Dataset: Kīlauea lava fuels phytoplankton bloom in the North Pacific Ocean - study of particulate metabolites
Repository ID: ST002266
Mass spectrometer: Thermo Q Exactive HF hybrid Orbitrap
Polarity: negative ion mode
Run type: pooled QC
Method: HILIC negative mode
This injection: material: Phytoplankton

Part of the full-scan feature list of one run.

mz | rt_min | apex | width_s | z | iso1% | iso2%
78.9177 | 10.08 | 2.5e6 | 4 | - | - | -
286.9124 | 10.08 | 2.5e6 | 32 | - | - | -
155.9103 | 10.08 | 2.4e6 | 50 | - | - | -
157.9075 | 10.08 | 1.8e6 | 50 | - | - | -
166.8350 | 10.08 | 1.7e6 | 5 | - | - | -
136.8622 | 10.08 | 1.3e6 | 52 | - | - | -
246.0574 | 10.08 | 1.2e6 | 70 | 1 | 11 | -
92.9269 | 10.08 | 1.1e6 | 54 | - | - | -
174.8387 | 10.08 | 1.0e6 | 4 | - | - | -
94.9239 | 10.08 | 6.9e5 | 39 | - | - | -
172.8411 | 10.08 | 6.9e5 | 4 | - | - | -
176.8361 | 10.08 | 5.5e5 | 4 | - | - | -
257.9393 | 10.08 | 4.8e5 | 4 | - | - | -
123.9011 | 10.08 | 4.3e5 | 4 | - | - | -
346.8718 | 10.08 | 3.8e5 | 6 | - | - | -
348.8689 | 10.08 | 3.7e5 | 6 | - | - | -
287.9119 | 10.08 | 3.4e5 | 20 | - | - | -
217.0483 | 10.24 | 5.0e5 | 14 | - | - | -
72.9419 | 10.44 | 5.7e5 | 20 | - | - | -
232.9246 | 10.45 | 3.6e6 | 4 | - | - | -
288.9093 | 10.45 | 1.0e6 | 4 | - | - | -
292.8918 | 10.45 | 8.0e5 | 4 | - | - | -
364.8896 | 10.45 | 7.6e5 | 4 | - | - | -
310.9024 | 10.45 | 5.8e5 | 4 | 1 | 16 | -
166.8330 | 10.45 | 5.2e5 | 5 | - | - | -
233.9242 | 10.45 | 5.1e5 | 4 | - | - | -
370.8691 | 10.45 | 5.0e5 | 4 | - | - | -
196.0646 | 10.45 | 4.8e5 | 70 | - | - | -
346.8802 | 10.45 | 4.8e5 | 4 | - | - | -
366.8865 | 10.45 | 3.7e5 | 4 | - | - | -
154.0171 | 10.50 | 4.7e5 | 11 | - | - | -
94.9240 | 10.53 | 6.0e5 | 20 | - | - | -
167.0203 | 10.54 | 3.6e6 | 8 | 1 | 7 | -
135.8831 | 10.59 | 5.1e5 | 58 | - | - | -
245.0433 | 10.60 | 6.1e5 | 6 | 1 | 8 | -
195.9757 | 10.74 | 3.5e5 | 11 | - | - | -
70.9449 | 10.76 | 1.2e6 | 18 | - | - | -
72.9419 | 10.76 | 1.0e6 | 17 | - | - | -
140.9750 | 10.76 | 5.0e5 | 11 | - | - | -
87.9715 | 10.76 | 4.7e5 | 10 | - | - | -
142.9720 | 10.76 | 4.3e5 | 12 | - | - | -
146.8659 | 10.79 | 3.2e6 | 42 | - | - | -
144.8688 | 10.79 | 3.1e6 | 38 | - | - | -
148.8630 | 10.79 | 1.1e6 | 38 | - | - | -
130.8882 | 10.80 | 1.3e8 | 61 | 1 | 11 | 41
128.8912 | 10.80 | 1.1e8 | 60 | 1 | 13 | -
134.8826 | 10.80 | 9.6e6 | 58 | - | - | -
136.8798 | 10.80 | 6.5e5 | 54 | - | - | -
110.9250 | 10.82 | 4.0e6 | 67 | 1 | 12 | 79
232.9247 | 10.82 | 9.8e5 | 3 | - | - | -
286.9124 | 10.82 | 7.3e5 | 5 | - | - | -
114.9193 | 10.82 | 6.8e5 | 73 | 1 | 8 | 11
126.9026 | 10.82 | 5.5e5 | 67 | - | - | -
138.9201 | 10.82 | 3.2e5 | 9 | - | - | -
224.8119 | 10.83 | 6.9e6 | 3 | - | - | -
226.8091 | 10.83 | 5.4e6 | 3 | - | - | -
222.8148 | 10.83 | 3.4e6 | 3 | - | - | -
96.9687 | 10.83 | 2.7e6 | 13 | - | - | -
228.8062 | 10.83 | 2.3e6 | 3 | - | - | -
98.9657 | 10.83 | 1.1e6 | 17 | - | - | -
206.8457 | 10.83 | 1.1e6 | 3 | - | - | -
188.8794 | 10.83 | 7.8e5 | 3 | 1 | 22 | 50
208.8429 | 10.83 | 7.4e5 | 3 | - | - | -
204.8485 | 10.83 | 6.6e5 | 3 | - | - | -
186.8822 | 10.83 | 5.7e5 | 3 | - | - | -
168.9160 | 10.83 | 5.4e5 | 4 | 1 | 19 | 83
174.8388 | 10.83 | 3.6e5 | 3 | - | - | -
132.8670 | 10.85 | 2.2e6 | 6 | - | - | -
92.9588 | 10.85 | 1.8e6 | 21 | 1 | 14 | 40
134.8642 | 10.85 | 1.7e6 | 6 | - | - | -
134.8937 | 10.85 | 1.0e6 | 5 | - | - | -
136.8622 | 10.85 | 6.6e5 | 6 | - | - | -
136.8908 | 10.85 | 3.7e5 | 5 | - | - | -
108.9364 | 10.85 | 3.4e5 | 12 | - | - | -
120.9538 | 10.85 | 3.3e5 | 12 | - | - | -
80.9157 | 10.87 | 2.6e6 | 67 | - | - | -
78.9177 | 10.87 | 2.3e6 | 30 | - | - | -
169.8334 | 10.87 | 5.3e5 | 5 | - | - | -
167.8361 | 10.87 | 5.2e5 | 4 | - | - | -
150.9497 | 10.87 | 4.6e5 | 22 | - | - | -
171.8309 | 10.87 | 3.6e5 | 5 | - | - | -
61.9871 | 10.90 | 1.2e6 | 223 | - | - | -
124.0064 | 10.94 | 4.0e6 | 8 | 1 | 2 | 5
128.0315 | 10.97 | 1.0e6 | 8 | - | - | -
60.9829 | 11.00 | 4.5e5 | 15 | - | - | -
96.9687 | 11.02 | 1.2e6 | 49 | - | - | -
133.9842 | 11.10 | 4.4e5 | 17 | 1 | 10 | -
115.0026 | 11.15 | 5.3e5 | 10 | - | - | -
76.9902 | 11.19 | 1.1e6 | 45 | - | - | -
145.0610 | 11.31 | 4.6e5 | 10 | - | - | -
76.9689 | 11.32 | 1.5e6 | 31 | - | - | -
98.9657 | 11.35 | 3.8e5 | 54 | - | - | -
78.9177 | 11.37 | 1.4e6 | 4 | - | - | -
123.9011 | 11.37 | 8.4e5 | 33 | - | - | -
61.0012 | 11.38 | 5.8e5 | 6 | - | - | -
95.9791 | 11.40 | 4.7e5 | 71 | - | - | -
60.9830 | 11.43 | 5.6e5 | 19 | - | - | -
267.0725 | 11.44 | 3.0e6 | 10 | 1 | 9 | -
346.8723 | 11.44 | 9.6e5 | 165 | - | - | -
166.0537 | 11.48 | 6.5e5 | 126 | - | - | -
60.8694 | 11.49 | 3.5e5 | 8 | - | - | -
115.0026 | 11.59 | 7.1e5 | 10 | - | - | -
75.9934 | 11.60 | 9.6e5 | 48 | - | - | -
348.8700 | 11.60 | 7.1e5 | 164 | - | - | -
341.1094 | 11.60 | 5.2e5 | 10 | - | - | -
389.1265 | 11.60 | 3.4e5 | 9 | - | - | -
353.1498 | 11.62 | 2.1e6 | 10 | - | - | -
94.9795 | 11.63 | 8.0e6 | 94 | - | - | -
76.9689 | 11.63 | 1.6e6 | 36 | - | - | -
78.9177 | 11.63 | 1.3e6 | 23 | - | - | -
123.9011 | 11.63 | 8.5e5 | 28 | - | - | -
134.9597 | 11.63 | 4.6e5 | 63 | - | - | -
116.9275 | 11.63 | 3.3e5 | 50 | - | - | -
60.9831 | 11.65 | 5.2e5 | 15 | - | - | -
172.9573 | 11.65 | 4.8e5 | 45 | - | - | -
157.0150 | 11.68 | 3.6e5 | 58 | - | - | -
134.9810 | 11.71 | 6.2e5 | 57 | - | - | -
96.9764 | 11.71 | 3.2e5 | 51 | - | - | -
60.9830 | 11.72 | 5.9e5 | 4 | - | - | -
60.8694 | 11.72 | 3.2e5 | 6 | - | - | -
116.9275 | 11.74 | 3.5e5 | 16 | - | - | -
83.0239 | 11.81 | 3.8e5 | 4 | - | - | -
134.9810 | 11.91 | 7.0e5 | 7 | - | - | -
165.0187 | 11.91 | 6.4e5 | 31 | - | - | -
61.0006 | 11.92 | 6.5e5 | 89 | - | - | -
123.9011 | 12.01 | 9.3e5 | 19 | - | - | -
61.1147 | 12.01 | 4.0e5 | 113 | - | - | -
60.8695 | 12.01 | 3.6e5 | 23 | - | - | -
351.0415 | 12.06 | 9.4e5 | 15 | - | - | -
60.9830 | 12.18 | 5.5e5 | 28 | - | - | -
78.9177 | 12.21 | 1.2e6 | 46 | - | - | -
146.0451 | 12.23 | 2.7e6 | 9 | 1 | 5 | -
186.0254 | 12.23 | 4.6e5 | 11 | - | - | -
102.0550 | 12.23 | 4.5e5 | 8 | - | - | -
114.9352 | 12.23 | 3.2e5 | 6 | - | - | -
128.0343 | 12.24 | 4.3e5 | 8 | - | - | -
123.9011 | 12.27 | 8.2e5 | 19 | - | - | -
317.0552 | 12.27 | 6.3e5 | 9 | - | - | -
60.9830 | 12.27 | 6.2e5 | 10 | - | - | -
83.0239 | 12.33 | 3.6e5 | 18 | - | - | -
76.9902 | 12.35 | 1.3e6 | 82 | - | - | -
133.9842 | 12.38 | 6.3e5 | 89 | - | - | -
60.9830 | 12.41 | 6.0e5 | 11 | - | - | -
353.1498 | 12.47 | 1.9e6 | 10 | - | - | -
132.0293 | 12.55 | 4.2e5 | 9 | - | - | -
60.9830 | 12.59 | 6.9e5 | 13 | - | - | -
155.9997 | 12.61 | 3.3e5 | 220 | - | - | -
61.0019 | 12.67 | 3.7e5 | 6 | - | - | -
123.9011 | 12.70 | 9.5e5 | 13 | - | - | -
60.9831 | 12.70 | 6.3e5 | 15 | - | - | -
74.9926 | 12.78 | 8.1e6 | 221 | - | - | -
60.0080 | 12.91 | 9.2e5 | 119 | - | - | -
60.9830 | 12.96 | 5.9e5 | 8 | - | - | -
60.8694 | 12.96 | 3.2e5 | 5 | - | - | -
121.0434 | 12.99 | 2.5e6 | 10 | 1 | 4 | -
190.9745 | 13.00 | 6.7e5 | 216 | - | - | -
117.0183 | 13.00 | 4.7e5 | 12 | - | - | -
60.9831 | 13.08 | 6.5e5 | 5 | - | - | -
61.0009 | 13.11 | 5.4e5 | 15 | - | - | -
125.8991 | 13.20 | 4.0e5 | 220 | - | - | -
132.9834 | 13.23 | 2.5e6 | 219 | - | - | -
102.9876 | 13.23 | 7.9e5 | 150 | - | - | -
76.9902 | 13.28 | 1.4e6 | 93 | - | - | -
123.9011 | 13.28 | 9.5e5 | 110 | - | - | -
192.9719 | 13.31 | 3.2e5 | 157 | - | - | -
75.9934 | 13.34 | 1.2e6 | 173 | - | - | -
60.8695 | 13.39 | 4.1e5 | 17 | - | - | -
107.0352 | 13.40 | 3.3e5 | 9 | - | - | -
62.9961 | 13.42 | 4.2e6 | 183 | - | - | -
60.9816 | 13.52 | 4.7e5 | 5 | - | - | -
114.9352 | 13.52 | 3.7e5 | 90 | - | - | -
165.0187 | 13.54 | 3.7e5 | 11 | - | - | -
60.9830 | 13.72 | 6.2e5 | 13 | - | - | -
133.0134 | 13.75 | 3.6e5 | 11 | - | - | -
134.9810 | 14.00 | 7.6e5 | 155 | - | - | -
60.8695 | 14.01 | 3.9e5 | 9 | - | - | -
60.9831 | 14.03 | 5.9e5 | 10 | - | - | -
60.8694 | 14.10 | 3.3e5 | 9 | - | - | -
62.9961 | 14.13 | 4.3e6 | 37 | - | - | -
212.0749 | 14.15 | 7.2e7 | 634 | 1 | 11 | 4
156.0117 | 14.15 | 7.5e6 | 453 | 1 | 6 | 4
80.9640 | 14.15 | 8.7e5 | 18 | - | - | -
210.0594 | 14.15 | 3.9e5 | 26 | - | - | -
83.0239 | 14.15 | 3.3e5 | 4 | - | - | -
148.9611 | 14.17 | 7.6e5 | 210 | - | - | -
60.8694 | 14.18 | 4.1e5 | 7 | - | - | -
114.9352 | 14.21 | 4.1e5 | 26 | - | - | -
107.0352 | 14.29 | 4.0e5 | 6 | - | - | -
90.9702 | 14.38 | 2.5e6 | 221 | - | - | -
135.9442 | 14.39 | 5.1e5 | 110 | - | - | -
60.9831 | 14.41 | 6.0e5 | 22 | - | - | -
215.0740 | 14.41 | 3.9e5 | 105 | - | - | -
102.9876 | 14.49 | 7.7e5 | 43 | - | - | -
171.9907 | 14.52 | 3.5e5 | 8 | - | - | -
138.9369 | 14.53 | 1.5e6 | 16 | - | - | -
337.9066 | 14.53 | 1.4e6 | 194 | - | - | -
60.9831 | 14.55 | 7.3e5 | 22 | - | - | -
236.8837 | 14.56 | 7.9e5 | 28 | - | - | -
96.9764 | 14.58 | 2.1e6 | 21 | - | - | -
96.8884 | 14.58 | 6.5e5 | 6 | - | - | -
194.9271 | 14.59 | 2.5e8 | 20 | 1 | 0 | 9
97.9583 | 14.59 | 1.3e7 | 16 | - | - | -
176.9163 | 14.59 | 3.9e6 | 19 | - | - | -
96.7137 | 14.59 | 1.5e6 | 5 | - | - | -
140.9765 | 14.59 | 1.5e6 | 6 | - | - | -
534.7662 | 14.59 | 1.3e6 | 22 | 1 | 25 | -
81.9520 | 14.59 | 9.4e5 | 18 | - | - | -
198.9187 | 14.59 | 7.9e5 | 14 | - | - | -
434.8156 | 14.59 | 3.7e5 | 11 | - | - | -
96.9589 | 14.61 | 1.7e9 | 21 | 1 | 0 | 5
79.9562 | 14.61 | 1.3e7 | 18 | - | - | -
330.8423 | 14.61 | 8.5e6 | 18 | - | - | -
195.9266 | 14.61 | 3.8e6 | 20 | - | - | -
95.9832 | 14.61 | 8.1e5 | 6 | - | - | -
154.9054 | 14.61 | 3.2e5 | 6 | - | - | -
314.8648 | 14.62 | 5.8e7 | 19 | 1 | 15 | 25
412.8323 | 14.62 | 1.6e6 | 14 | - | - | -
216.9091 | 14.62 | 1.5e6 | 24 | - | - | -
292.8953 | 14.62 | 7.5e5 | 11 | - | - | -
510.8000 | 14.62 | 5.3e5 | 13 | - | - | -
254.8945 | 14.62 | 5.1e5 | 12 | - | - | -
428.8099 | 14.62 | 3.8e5 | 15 | - | - | -
60.9667 | 14.62 | 3.3e5 | 8 | - | - | -
174.9368 | 14.64 | 2.1e6 | 28 | - | - | -
318.8572 | 14.64 | 1.4e6 | 17 | - | - | -
227.7065 | 14.64 | 5.9e5 | 18 | - | - | -
95.9511 | 14.64 | 5.4e5 | 21 | - | - | -
96.9232 | 14.64 | 4.0e5 | 7 | - | - | -
548.7470 | 14.65 | 9.8e5 | 14 | - | - | -
414.8291 | 14.65 | 4.6e5 | 12 | - | - | -
96.9939 | 14.65 | 4.0e5 | 16 | - | - | -
178.9123 | 14.65 | 4.0e5 | 18 | - | - | -
214.0804 | 14.65 | 3.8e5 | 36 | - | - | -
532.7694 | 14.67 | 2.7e6 | 19 | 1 | 34 | -
97.2051 | 14.67 | 1.8e6 | 10 | - | - | -
96.7136 | 14.67 | 1.8e6 | 4 | - | - | -
262.9027 | 14.67 | 9.1e5 | 31 | - | - | -
100.9589 | 14.67 | 7.0e5 | 14 | - | - | -
198.9271 | 14.67 | 5.6e5 | 13 | - | - | -
60.8694 | 14.67 | 5.2e5 | 16 | - | - | -
61.1147 | 14.67 | 5.1e5 | 69 | - | - | -
332.8379 | 14.68 | 1.2e6 | 19 | - | - | -
560.8765 | 14.68 | 5.6e5 | 6 | - | - | -
536.7637 | 14.68 | 3.2e5 | 10 | - | - | -
434.8009 | 14.70 | 1.2e6 | 26 | - | - | -
114.9352 | 14.70 | 5.8e5 | 75 | - | - | -
96.9833 | 14.70 | 4.9e5 | 12 | - | - | -
96.9412 | 14.71 | 2.1e6 | 20 | - | - | -
100.9541 | 14.71 | 3.6e5 | 16 | - | - | -
96.8699 | 14.73 | 6.0e5 | 20 | - | - | -
213.0729 | 14.73 | 3.6e5 | 17 | - | - | -
435.8022 | 14.76 | 4.0e5 | 30 | - | - | -
125.8991 | 14.77 | 4.2e5 | 5 | - | - | -
336.8343 | 14.79 | 8.1e5 | 32 | - | - | -
436.7986 | 14.79 | 4.5e5 | 29 | - | - | -
154.9053 | 14.79 | 3.3e5 | 24 | - | - | -
97.0474 | 14.82 | 4.6e5 | 16 | - | - | -
255.2333 | 14.82 | 4.2e5 | 324 | - | - | -
216.8967 | 14.83 | 9.2e6 | 32 | 1 | 15 | 17
60.0080 | 14.83 | 1.4e6 | 133 | - | - | -
138.9369 | 14.83 | 1.2e6 | 7 | - | - | -
60.9830 | 14.83 | 6.9e5 | 15 | - | - | -
232.8744 | 14.88 | 1.5e6 | 32 | - | - | -
61.0009 | 14.89 | 7.3e5 | 8 | - | - | -
226.0542 | 14.89 | 4.7e5 | 494 | - | - | -
152.9168 | 14.92 | 1.9e6 | 34 | - | - | -
103.9978 | 14.94 | 4.4e5 | 18 | - | - | -
138.9370 | 14.95 | 1.5e6 | 16 | - | - | -
164.9344 | 14.95 | 1.1e6 | 34 | - | - | -
83.0239 | 14.97 | 5.2e5 | 5 | - | - | -
96.9767 | 14.98 | 5.7e5 | 9 | - | - | -
136.9392 | 15.00 | 1.1e7 | 39 | 1 | 13 | -
118.9410 | 15.00 | 5.0e5 | 29 | - | - | -
338.8314 | 15.00 | 3.6e5 | 21 | - | - | -
258.8744 | 15.00 | 3.6e5 | 6 | - | - | -
60.9919 | 15.01 | 4.4e8 | 640 | 1 | 0 | 1
61.9952 | 15.01 | 6.8e6 | 640 | - | - | -
90.9702 | 15.01 | 1.5e6 | 9 | - | - | -
256.8771 | 15.01 | 6.3e5 | 22 | - | - | -
348.8700 | 15.03 | 4.1e5 | 44 | - | - | -
60.9829 | 15.06 | 5.6e5 | 9 | - | - | -
132.9834 | 15.09 | 1.1e6 | 7 | - | - | -
339.9047 | 15.11 | 6.2e5 | 102 | - | - | -
166.0537 | 15.17 | 3.4e5 | 259 | - | - | -
134.9809 | 15.18 | 4.1e5 | 12 | - | - | -
76.9902 | 15.25 | 1.1e6 | 18 | - | - | -
60.9828 | 15.29 | 5.9e5 | 6 | - | - | -
60.9830 | 15.34 | 6.1e5 | 17 | - | - | -
194.9306 | 15.34 | 4.9e5 | 44 | - | - | -
148.9611 | 15.37 | 6.0e5 | 26 | - | - | -
61.0007 | 15.38 | 6.5e5 | 21 | - | - | -
346.8723 | 15.38 | 4.7e5 | 45 | - | - | -
138.9370 | 15.46 | 3.2e5 | 20 | - | - | -
94.9795 | 15.52 | 2.3e6 | 106 | - | - | -
114.9352 | 15.54 | 3.5e5 | 7 | - | - | -
60.9830 | 15.62 | 6.3e5 | 21 | - | - | -
76.9902 | 15.73 | 1.2e6 | 43 | - | - | -
102.9876 | 15.74 | 7.9e5 | 52 | - | - | -
107.0352 | 15.74 | 4.5e5 | 16 | - | - | -
60.8694 | 15.83 | 3.7e5 | 21 | - | - | -
61.0015 | 15.85 | 3.9e5 | 5 | - | - | -
234.8722 | 15.86 | 3.4e5 | 15 | - | - | -
240.8709 | 15.89 | 7.1e5 | 14 | - | - | -
238.8701 | 15.89 | 4.5e5 | 13 | - | - | -
107.0353 | 15.91 | 5.9e5 | 7 | - | - | -
83.0239 | 15.91 | 5.6e5 | 6 | - | - | -
237.8714 | 15.92 | 4.0e5 | 14 | - | - | -
60.9832 | 15.97 | 6.4e5 | 20 | - | - | -
61.1147 | 15.97 | 3.8e5 | 31 | - | - | -
194.9055 | 16.05 | 8.2e5 | 65 | - | - | -
76.9902 | 16.12 | 1.2e6 | 44 | - | - | -
75.9934 | 16.15 | 1.1e6 | 70 | - | - | -
60.9831 | 16.25 | 7.0e5 | 15 | - | - | -
61.0013 | 16.26 | 4.6e5 | 10 | - | - | -
99.9247 | 16.31 | 3.7e5 | 65 | - | - | -
62.9961 | 16.34 | 4.4e6 | 87 | - | - | -
60.8694 | 16.34 | 4.0e5 | 9 | - | - | -
116.9275 | 16.35 | 4.6e6 | 65 | - | - | -
60.9831 | 16.35 | 6.2e5 | 7 | - | - | -
107.0353 | 16.35 | 5.0e5 | 6 | - | - | -
75.9934 | 16.40 | 1.0e6 | 18 | - | - | -
61.0020 | 16.51 | 3.3e5 | 9 | - | - | -
60.8695 | 16.54 | 3.7e5 | 8 | - | - | -
60.9831 | 16.55 | 6.1e5 | 7 | - | - | -
60.8694 | 16.59 | 4.2e5 | 4 | - | - | -
60.9830 | 16.62 | 5.3e5 | 12 | - | - | -
61.1147 | 16.63 | 4.5e5 | 19 | - | - | -
117.9277 | 16.65 | 5.9e5 | 64 | - | - | -
114.9353 | 16.88 | 4.1e5 | 82 | - | - | -
346.8724 | 16.97 | 3.2e5 | 16 | - | - | -
61.1147 | 16.98 | 4.2e5 | 18 | - | - | -
60.8702 | 16.98 | 3.7e5 | 7 | - | - | -
107.0352 | 17.02 | 4.4e5 | 5 | - | - | -
83.0239 | 17.02 | 3.9e5 | 4 | - | - | -
60.9832 | 17.03 | 6.5e5 | 15 | - | - | -
60.8695 | 17.11 | 4.0e5 | 7 | - | - | -
114.9352 | 17.11 | 3.6e5 | 8 | - | - | -
96.9590 | 17.21 | 1.0e6 | 6 | - | - | -
61.1146 | 17.21 | 4.0e5 | 6 | - | - | -
60.8694 | 17.23 | 3.6e5 | 5 | - | - | -
61.0006 | 17.28 | 7.3e5 | 101 | - | - | -
94.9795 | 17.29 | 1.9e6 | 162 | - | - | -
194.9055 | 17.29 | 1.1e6 | 13 | - | - | -
107.0353 | 17.29 | 4.2e5 | 4 | - | - | -
114.9330 | 17.29 | 3.8e5 | 12 | - | - | -
116.9275 | 17.31 | 7.5e6 | 14 | - | - | -
117.9277 | 17.31 | 8.3e5 | 14 | - | - | -
61.1147 | 17.31 | 4.3e5 | 40 | - | - | -
96.9590 | 17.32 | 9.8e5 | 70 | - | - | -
99.9247 | 17.32 | 5.0e5 | 15 | - | - | -
60.8695 | 17.57 | 3.2e5 | 6 | - | - | -
102.9876 | 17.72 | 8.2e5 | 117 | - | - | -
80.9640 | 17.72 | 6.1e5 | 22 | - | - | -
157.0150 | 17.72 | 4.2e5 | 261 | - | - | -
210.0593 | 17.72 | 3.4e5 | 34 | - | - | -
60.9832 | 17.77 | 6.2e5 | 20 | - | - | -
61.0012 | 17.77 | 5.3e5 | 6 | - | - | -
134.9810 | 17.80 | 7.2e5 | 253 | - | - | -
107.0352 | 17.87 | 5.1e5 | 7 | - | - | -
83.0239 | 17.87 | 4.3e5 | 4 | - | - | -
60.9829 | 17.95 | 5.7e5 | 6 | - | - | -
125.8992 | 18.00 | 3.5e5 | 43 | - | - | -
75.9934 | 18.01 | 1.1e6 | 135 | - | - | -
114.9352 | 18.01 | 4.3e5 | 76 | - | - | -
158.0076 | 18.01 | 3.5e5 | 73 | - | - | -
62.9961 | 18.07 | 4.4e6 | 89 | - | - | -
132.9834 | 18.12 | 2.4e6 | 385 | - | - | -
60.9829 | 18.15 | 5.3e5 | 10 | - | - | -
60.9830 | 18.24 | 6.6e5 | 34 | - | - | -
60.8694 | 18.29 | 4.3e5 | 15 | - | - | -
61.0007 | 18.30 | 6.6e5 | 39 | - | - | -
190.9745 | 18.39 | 6.1e5 | 354 | - | - | -
60.8695 | 18.41 | 4.1e5 | 9 | - | - | -
83.0239 | 18.44 | 4.3e5 | 6 | - | - | -
107.0352 | 18.44 | 3.8e5 | 6 | - | - | -
114.9352 | 18.45 | 3.8e5 | 6 | - | - | -
60.8695 | 18.61 | 4.2e5 | 13 | - | - | -
107.0352 | 18.62 | 7.1e5 | 4 | - | - | -
83.0240 | 18.62 | 5.8e5 | 4 | - | - | -
60.9828 | 18.70 | 6.3e5 | 4 | - | - | -
114.9352 | 18.71 | 3.6e5 | 6 | - | - | -
60.8695 | 18.78 | 4.1e5 | 14 | - | - | -
114.9352 | 18.84 | 4.4e5 | 17 | - | - | -
60.9832 | 18.85 | 7.2e5 | 10 | - | - | -
238.8919 | 18.90 | 7.8e5 | 13 | - | - | -
107.0353 | 18.90 | 5.2e5 | 5 | - | - | -
60.9831 | 19.02 | 6.3e5 | 7 | - | - | -
61.0014 | 19.02 | 4.0e5 | 14 | - | - | -
123.9011 | 19.05 | 7.0e5 | 137 | - | - | -
60.9832 | 19.07 | 5.5e5 | 6 | - | - | -
114.9352 | 19.20 | 4.3e5 | 18 | - | - | -
60.9831 | 19.27 | 7.4e5 | 10 | - | - | -
133.9842 | 19.33 | 6.9e5 | 259 | - | - | -
206.9522 | 19.39 | 4.0e5 | 336 | - | - | -
60.9832 | 19.40 | 6.5e5 | 6 | - | - | -
114.9352 | 19.40 | 4.0e5 | 8 | - | - | -
83.0240 | 19.46 | 7.7e5 | 4 | - | - | -
107.0353 | 19.46 | 7.6e5 | 5 | - | - | -
68.0129 | 19.46 | 3.7e5 | 3 | - | - | -
61.1147 | 19.50 | 4.8e5 | 28 | - | - | -
